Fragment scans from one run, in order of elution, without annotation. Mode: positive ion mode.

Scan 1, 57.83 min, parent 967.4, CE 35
20-100%:
893.3 927.8 854.1 939.6 924.1 863.4 718.9
0-20%:
964.8 749.1 949.6

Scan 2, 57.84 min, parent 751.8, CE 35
20-100%:
733.7 674.5 576.0 448.0 720.7 676.0 335.3 578.8 577.0 610.6

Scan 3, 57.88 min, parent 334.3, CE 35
20-100%:
316.3
0-20%:
298.3 280.3 239.3 262.5

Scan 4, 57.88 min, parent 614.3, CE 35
20-100%:
596.4 552.9 537.8 571.3 597.3
0-20%:
553.6 467.3 349.1 567.7 453.6

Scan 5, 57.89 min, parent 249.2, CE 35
20-100%:
173.0 114.9 231.0
0-20%:
117.0 174.8 203.1 100.9 207.3 213.1 191.1

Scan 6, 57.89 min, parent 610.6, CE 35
20-100%:
592.2 567.4 593.3 553.4 575.4 355.0 564.6 601.8 552.4
0-20%:
430.2

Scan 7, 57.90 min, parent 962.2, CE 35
20-100%:
656.2 924.9 934.2 943.6 625.2 813.5 407.3

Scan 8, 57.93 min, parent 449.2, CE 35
20-100%:
431.1 162.1 287.0 413.4 144.0 396.2 405.6
0-20%:
319.2 277.5 331.1

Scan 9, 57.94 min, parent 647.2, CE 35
20-100%:
629.4 591.0 587.1 285.2 557.2 638.0 628.2 573.2 478.0 611.3

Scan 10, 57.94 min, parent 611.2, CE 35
20-100%:
567.4 593.3 465.3 575.2 464.5 449.5 592.2 303.0 431.2 520.2

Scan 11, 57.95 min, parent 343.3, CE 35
20-100%:
325.2
0-20%:
307.2 255.2 326.1 315.1 301.1 302.0 282.9 284.9 269.2

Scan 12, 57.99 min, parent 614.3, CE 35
20-100%:
596.5 604.9 594.4 597.3
0-20%:
542.0 456.3 487.4 556.6 584.1 614.1

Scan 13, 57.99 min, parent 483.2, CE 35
20-100%:
465.3 235.2 217.2 259.2 231.0 425.2
0-20%:
301.2 464.7 447.2 381.2

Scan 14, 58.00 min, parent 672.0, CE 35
20-100%:
653.4 479.2 576.0 572.4 555.4 368.4 524.4 539.6 358.3 332.1

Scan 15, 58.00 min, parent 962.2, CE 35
20-100%:
950.4 457.4 903.9 402.7
0-20%:
617.4 925.5 924.0 575.4 699.2 890.1

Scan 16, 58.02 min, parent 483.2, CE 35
20-100%:
465.1 235.1 217.1 343.2 259.2 231.0
0-20%:
464.5 447.3 301.2 248.8

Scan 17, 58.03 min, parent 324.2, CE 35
20-100%:
268.2
0-20%:
212.1 306.1

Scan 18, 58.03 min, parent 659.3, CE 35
20-100%:
599.3 555.3 393.3 613.1 641.2 581.3 411.3 437.2 419.2 333.3

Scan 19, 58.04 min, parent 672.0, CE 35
20-100%:
654.2 567.4 239.1 491.1 583.4 423.7 629.5 343.1
0-20%:
251.0 527.7

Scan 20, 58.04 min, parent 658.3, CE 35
20-100%:
392.2 271.2
0-20%:
215.2 640.2 612.0 616.3 201.1 620.5 203.2 614.6

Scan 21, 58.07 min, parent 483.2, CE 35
20-100%:
465.3 235.1 217.2 259.3 231.0
0-20%:
447.1 301.2 325.2 464.6 249.1

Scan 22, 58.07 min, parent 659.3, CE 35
20-100%:
599.2 393.2 555.3 641.2 581.3 411.4 419.2 437.3 613.2 392.0

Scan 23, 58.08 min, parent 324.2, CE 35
20-100%:
268.2
0-20%:
212.0 306.2

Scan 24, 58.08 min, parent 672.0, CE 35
20-100%:
653.5 621.6 635.3 510.3 605.8 654.5 491.2 583.3 610.6 479.2

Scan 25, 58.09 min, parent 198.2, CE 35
20-100%:
82.9 97.0 180.1 106.9 81.0 121.0 95.0 111.0 92.9 114.0

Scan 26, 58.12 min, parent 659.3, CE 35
20-100%:
599.3 555.3 393.3 411.3 419.3 437.2 455.3 615.2 563.4 613.3

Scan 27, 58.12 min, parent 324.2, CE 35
20-100%:
268.1
0-20%:
212.0 306.2

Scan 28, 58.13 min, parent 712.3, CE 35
20-100%:
659.1 599.1 455.3
0-20%:
617.2 676.7 581.2 437.2 537.2 640.9 695.2

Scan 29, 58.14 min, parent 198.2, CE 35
20-100%:
97.0 82.9 180.0 106.9 110.9 121.0 92.9 94.9 68.8 80.9

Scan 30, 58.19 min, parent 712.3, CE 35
20-100%:
659.1 599.2 617.2
0-20%:
455.1 641.2 677.0 581.2 555.3 563.2 571.3

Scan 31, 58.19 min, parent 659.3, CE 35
20-100%:
600.2 556.2 582.3 614.2 412.4 438.2 538.2 599.1 394.3 411.4

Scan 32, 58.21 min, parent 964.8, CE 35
20-100%:
928.1 930.3 742.4 737.0 907.5 948.1
0-20%:
943.6 464.8 920.6 762.2

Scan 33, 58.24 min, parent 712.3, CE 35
20-100%:
659.3 599.2 641.0 581.3 455.2 437.3
0-20%:
658.7 677.1 535.1 553.2

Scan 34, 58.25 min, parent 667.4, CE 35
20-100%:
419.1 649.5 650.3 535.2 658.1
0-20%:
504.4 629.3 519.5 291.1 337.3

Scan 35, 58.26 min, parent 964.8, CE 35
20-100%:
721.4 784.2 928.5 622.2 650.7 736.1 539.2 578.9 568.6 716.5

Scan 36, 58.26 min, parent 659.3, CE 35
20-100%:
600.3 556.2 538.5 641.6 614.4 394.3 642.4 438.2 420.1 554.5

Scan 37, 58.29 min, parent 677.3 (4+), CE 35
20-100%:
659.2 599.2 393.3 651.9 581.4
0-20%:
219.0 554.9 453.2 389.3 631.4

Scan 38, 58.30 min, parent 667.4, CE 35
20-100%:
419.4 649.2 632.2 650.3 569.1
0-20%:
389.2 361.1 345.2 513.4 657.9

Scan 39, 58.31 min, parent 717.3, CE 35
20-100%:
657.3 613.4
0-20%:
673.4 553.4 614.3 658.4 569.5 695.8 699.7 698.7

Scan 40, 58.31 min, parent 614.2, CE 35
20-100%:
596.2
0-20%:
595.3 569.2 590.9 467.2 524.0 578.4 597.9 605.1 307.0

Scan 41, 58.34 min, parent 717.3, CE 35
20-100%:
657.3 613.3
0-20%:
673.4 658.5 553.4 614.5 517.2 699.4 493.3 410.9

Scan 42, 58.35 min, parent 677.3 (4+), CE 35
20-100%:
659.4 519.3 599.4 393.4 537.2 555.5 617.5 658.4 369.3 419.3

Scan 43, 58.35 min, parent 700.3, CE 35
20-100%:
640.3
0-20%:
656.3 557.3 622.4 315.1 682.1 495.3 391.3 393.3 419.3

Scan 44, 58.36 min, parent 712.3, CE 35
20-100%:
659.2 599.1 600.2 660.3 642.1 582.2 641.0 581.3 617.3 677.6

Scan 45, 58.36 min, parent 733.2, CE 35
20-100%:
485.4 715.0 579.3 673.1
0-20%:
601.0 469.7 352.2 570.3 705.3 425.3

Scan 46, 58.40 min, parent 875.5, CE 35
20-100%:
635.2 520.3 800.1 653.3
0-20%:
637.8 737.1 857.1 687.1 852.5 627.3

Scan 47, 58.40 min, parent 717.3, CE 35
20-100%:
657.3 613.4
0-20%:
673.4 553.3 658.6 614.6 655.6 523.4 658.0

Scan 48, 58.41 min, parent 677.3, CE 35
20-100%:
659.4 555.3 393.3 599.3 369.3 581.1 617.5
0-20%:
631.4 563.3 455.3

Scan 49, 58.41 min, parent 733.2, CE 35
20-100%:
485.3 483.8 665.6 694.3 673.4 715.3 527.2 603.5 370.7 447.6

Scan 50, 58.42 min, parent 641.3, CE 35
20-100%:
581.0 623.3 563.1 519.3 545.3 595.1 537.3 437.3
0-20%:
501.3 393.2

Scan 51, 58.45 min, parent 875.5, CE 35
20-100%:
520.4 635.1 800.3 653.3
0-20%:
746.4 820.2 571.3 857.1 769.2 852.9

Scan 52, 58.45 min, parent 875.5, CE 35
20-100%:
801.4 635.0 653.3 520.3 836.5 703.7 608.3 363.2 654.3
0-20%:
837.7

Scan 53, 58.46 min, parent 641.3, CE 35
20-100%:
581.2 623.3 563.3 519.4 545.4 501.3 507.4 393.3 441.3 535.2

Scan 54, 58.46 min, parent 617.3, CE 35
20-100%:
571.3 599.4 581.2 598.7 455.2 369.2
0-20%:
413.3 437.3 557.3 409.2

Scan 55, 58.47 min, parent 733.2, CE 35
20-100%:
688.6 673.0 714.5 724.9 689.9 568.9 541.3 671.2 261.4 705.5

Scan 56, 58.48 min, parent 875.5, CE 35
20-100%:
520.3 653.3 635.3 800.5
0-20%:
765.7 828.7 355.9 649.6 875.4 522.1

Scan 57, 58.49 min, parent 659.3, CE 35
20-100%:
599.3 555.3 581.1 641.2 437.2 393.2 537.4 613.2 411.2 391.3

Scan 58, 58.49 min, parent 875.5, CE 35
20-100%:
521.4 520.3 654.4 653.2 614.3 746.1 635.1 636.2 838.6 591.4

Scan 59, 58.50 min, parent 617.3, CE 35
20-100%:
599.4 571.4 581.2 598.4 413.0 369.2
0-20%:
519.4 455.1 411.3 580.2

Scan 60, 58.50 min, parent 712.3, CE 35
20-100%:
660.3 659.3 600.3 642.2 641.0 599.2 581.1 455.2 582.2 563.0

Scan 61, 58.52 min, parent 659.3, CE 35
20-100%:
599.3 581.3 555.2 641.1 393.2 613.2 419.2 537.3 437.3 563.3

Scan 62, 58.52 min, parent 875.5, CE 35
20-100%:
636.3 635.2 684.0 695.6 801.3 503.7 800.4 521.2 867.6 653.3

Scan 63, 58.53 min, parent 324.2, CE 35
20-100%:
268.2
0-20%:
212.1 306.1

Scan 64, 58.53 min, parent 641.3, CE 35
20-100%:
581.2 563.3 599.3 519.3 623.2 545.2 483.2 595.2 419.4 393.4

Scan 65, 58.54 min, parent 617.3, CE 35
20-100%:
599.4 571.3 455.3 598.4 581.3 413.2
0-20%:
409.1 580.3 553.3 437.1

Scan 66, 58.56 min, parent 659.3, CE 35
20-100%:
599.2 555.3 411.2 641.2 393.3 613.2 437.3 419.1
0-20%:
537.3 455.0

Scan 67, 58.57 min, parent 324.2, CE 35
20-100%:
268.1
0-20%:
212.0 306.2

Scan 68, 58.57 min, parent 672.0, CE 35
20-100%:
639.4 653.5 596.1 648.5 627.3 579.2 659.6 613.7 635.5 654.3

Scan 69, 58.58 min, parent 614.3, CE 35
20-100%:
596.2 578.2 467.3
0-20%:
449.4 271.0 485.0 308.2 539.4 476.7 364.4

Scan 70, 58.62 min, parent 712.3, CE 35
20-100%:
659.1 641.1 599.2 581.2 617.1 455.3
0-20%:
411.1 563.2 677.3 533.1

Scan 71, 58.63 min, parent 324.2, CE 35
20-100%:
268.1
0-20%:
212.1 306.0

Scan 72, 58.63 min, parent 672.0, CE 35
20-100%:
653.2 369.1 591.5 612.2 583.6 423.0 479.0 529.1 499.5 566.7

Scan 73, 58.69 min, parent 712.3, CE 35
20-100%:
659.3 599.3 455.2 641.2 515.3 533.3 581.3 617.1
0-20%:
437.3 419.2

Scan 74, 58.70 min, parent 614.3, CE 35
20-100%:
596.3 578.4 467.3
0-20%:
449.4 485.1 595.7 539.3 584.1 303.9 556.2

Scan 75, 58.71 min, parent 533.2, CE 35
20-100%:
515.2 369.3 411.2 429.3 471.4
0-20%:
437.1 341.3 393.3 473.2 454.9

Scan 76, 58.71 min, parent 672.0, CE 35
20-100%:
653.1 635.1 309.3 654.3 440.5 625.5 623.2 626.9 341.1 301.1

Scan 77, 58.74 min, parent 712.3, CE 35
20-100%:
659.3 599.2 455.3 581.2 533.3 617.2 515.0
0-20%:
641.3 640.7 437.2

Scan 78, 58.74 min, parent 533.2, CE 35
20-100%:
411.3 369.3 515.3 429.2 437.2
0-20%:
455.3 471.1 473.2 393.3 341.2

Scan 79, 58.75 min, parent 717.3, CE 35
20-100%:
555.4 657.3 613.4
0-20%:
673.4 495.3 698.8 553.3 621.3 545.4 451.3

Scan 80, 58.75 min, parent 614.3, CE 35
20-100%:
596.4 578.2 595.4 466.9 467.7 547.7 449.4
0-20%:
485.4 419.3 510.0

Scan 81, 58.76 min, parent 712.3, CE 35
20-100%:
659.1 660.1 599.2 600.3 455.2 642.0 456.0 533.1 534.1 412.2

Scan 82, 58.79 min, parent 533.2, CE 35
20-100%:
369.2 411.3 515.3 429.3 471.2
0-20%:
455.3 473.3 437.3 341.3 393.2

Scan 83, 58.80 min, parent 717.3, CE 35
20-100%:
555.3 657.2 613.4
0-20%:
673.4 495.1 511.2 451.4 493.2

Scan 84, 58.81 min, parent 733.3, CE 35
20-100%:
571.2
0-20%:
715.3 345.3 671.3 331.7 687.5 587.8 487.0 541.1 716.3

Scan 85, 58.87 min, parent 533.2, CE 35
20-100%:
515.3 369.3 411.3 429.3 367.3 471.2
0-20%:
393.3 341.4 437.3 473.3

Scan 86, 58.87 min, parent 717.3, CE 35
20-100%:
555.3 613.4 657.3
0-20%:
673.2 451.3 658.4 699.2 495.4 553.3 666.7

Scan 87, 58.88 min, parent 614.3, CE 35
20-100%:
596.3 555.4
0-20%:
484.1 595.3 467.3 515.2 578.0 438.2 536.1 440.5

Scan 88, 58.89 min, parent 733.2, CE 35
20-100%:
571.2
0-20%:
715.1 626.7 659.5 467.4 675.5 625.8 703.1 643.0 339.0

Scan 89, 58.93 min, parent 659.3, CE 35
20-100%:
599.3 555.2 411.2 613.2 581.2 641.2 393.3 437.2 419.2 519.3

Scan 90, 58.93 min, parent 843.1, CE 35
20-100%:
713.5 395.2 561.4 706.2 720.1 832.3 825.5 355.2 843.4
0-20%:
478.1

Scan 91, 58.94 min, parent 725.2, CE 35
20-100%:
419.3
0-20%:
389.3 404.1

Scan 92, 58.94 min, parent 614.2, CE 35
20-100%:
596.1 597.7 541.0
0-20%:
584.0 466.3 509.3 569.2 570.3 520.4 481.7

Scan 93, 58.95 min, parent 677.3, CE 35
20-100%:
659.4 581.2 658.7 555.4 369.1 519.4 579.5 636.1 570.9 482.1

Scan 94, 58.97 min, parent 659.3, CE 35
20-100%:
555.3 393.3 581.3 641.1 437.3 411.2 599.4 537.3 627.2 563.3

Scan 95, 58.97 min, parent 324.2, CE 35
20-100%:
268.1
0-20%:
212.2 306.2

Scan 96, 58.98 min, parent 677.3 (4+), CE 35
20-100%:
659.3 555.4 599.3 658.6 615.3 641.3 617.1 393.3 411.3 519.2

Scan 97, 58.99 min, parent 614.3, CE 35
20-100%:
595.8 596.5 550.1 381.2 485.4 434.3 578.5 546.0 569.6 455.5

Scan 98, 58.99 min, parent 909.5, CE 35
20-100%:
669.2 891.0 812.6 554.4 660.9 819.5 665.0 688.4 837.3 317.9

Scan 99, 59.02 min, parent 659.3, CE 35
20-100%:
599.2 555.3 641.2 419.3 613.3 581.3 627.3 393.2 411.3 455.3

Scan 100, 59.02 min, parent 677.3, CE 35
20-100%:
659.2 555.4 623.3 615.2 641.1 369.1 581.1 537.1 411.3 619.8

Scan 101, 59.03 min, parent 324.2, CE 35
20-100%:
268.1
0-20%:
212.1 306.2

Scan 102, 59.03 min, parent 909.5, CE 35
20-100%:
554.4 743.8 891.4 661.5 879.1 567.5 624.3 705.4
0-20%:
687.3 514.7

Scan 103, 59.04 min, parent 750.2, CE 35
20-100%:
722.3 732.4 731.3 597.7 704.3 718.5 653.4 714.4 723.7 570.5

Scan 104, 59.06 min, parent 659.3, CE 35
20-100%:
600.4 642.2 599.5 394.4 628.3 555.2 556.3 393.4 582.3 411.5

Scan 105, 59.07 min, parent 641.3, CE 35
20-100%:
581.2 563.3 623.2 519.2 535.3 435.2 579.3 594.9 437.5 545.2

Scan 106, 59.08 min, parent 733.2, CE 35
20-100%:
679.4 386.1 689.7 705.9 604.0 504.0 703.5 409.3 697.4 673.4

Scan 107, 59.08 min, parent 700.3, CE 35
20-100%:
640.3
0-20%:
656.3 682.2 557.3 622.3 578.4 596.5 261.1 347.4 521.3

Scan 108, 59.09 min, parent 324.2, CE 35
20-100%:
268.2
0-20%:
212.1 306.3

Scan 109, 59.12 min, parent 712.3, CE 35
20-100%:
659.1 599.3 581.2 641.2 455.3 617.2
0-20%:
563.3 676.9 640.4 535.3

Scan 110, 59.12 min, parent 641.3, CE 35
20-100%:
581.3 623.3 563.1 519.3 537.2 483.4 545.2 391.3 517.2 393.2

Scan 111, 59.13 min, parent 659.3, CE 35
20-100%:
600.5 556.4 582.2 642.3 641.6 393.2 394.1 535.9 392.2 628.4

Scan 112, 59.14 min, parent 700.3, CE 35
20-100%:
640.3
0-20%:
682.1 656.2 557.2 622.3 375.3 495.4 351.0 331.2 393.3

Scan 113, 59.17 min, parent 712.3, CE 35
20-100%:
599.1 659.3 581.2 640.9 455.2 563.2 617.3
0-20%:
535.4 437.3 553.3

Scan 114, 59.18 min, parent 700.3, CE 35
20-100%:
640.3
0-20%:
656.2 557.3 682.3 622.3 596.4 553.3 347.3 391.4 686.4

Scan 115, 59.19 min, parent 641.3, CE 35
20-100%:
581.3 595.3 623.2 597.2 519.1 501.4 537.6 563.2 622.6 349.2

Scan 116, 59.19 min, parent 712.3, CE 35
20-100%:
599.3 660.2 659.2 641.0 600.3 582.2 581.2 642.0 598.6 456.3

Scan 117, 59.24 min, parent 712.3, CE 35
20-100%:
599.2 659.2 581.3 641.0 455.2 563.2 383.3 617.1
0-20%:
535.4 267.2

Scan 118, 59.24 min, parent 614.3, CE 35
20-100%:
596.4 597.4 525.3 603.3 539.6 595.7 570.1 467.4 391.2 254.2

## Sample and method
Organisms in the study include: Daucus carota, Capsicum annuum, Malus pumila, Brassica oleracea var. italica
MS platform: LTQ-FT (Thermo Fisher Scientific)
Sample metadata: isolate: KDRI2022_SE62_KP010; tissue: peeled fruit; organism: Citrus unshiu
Data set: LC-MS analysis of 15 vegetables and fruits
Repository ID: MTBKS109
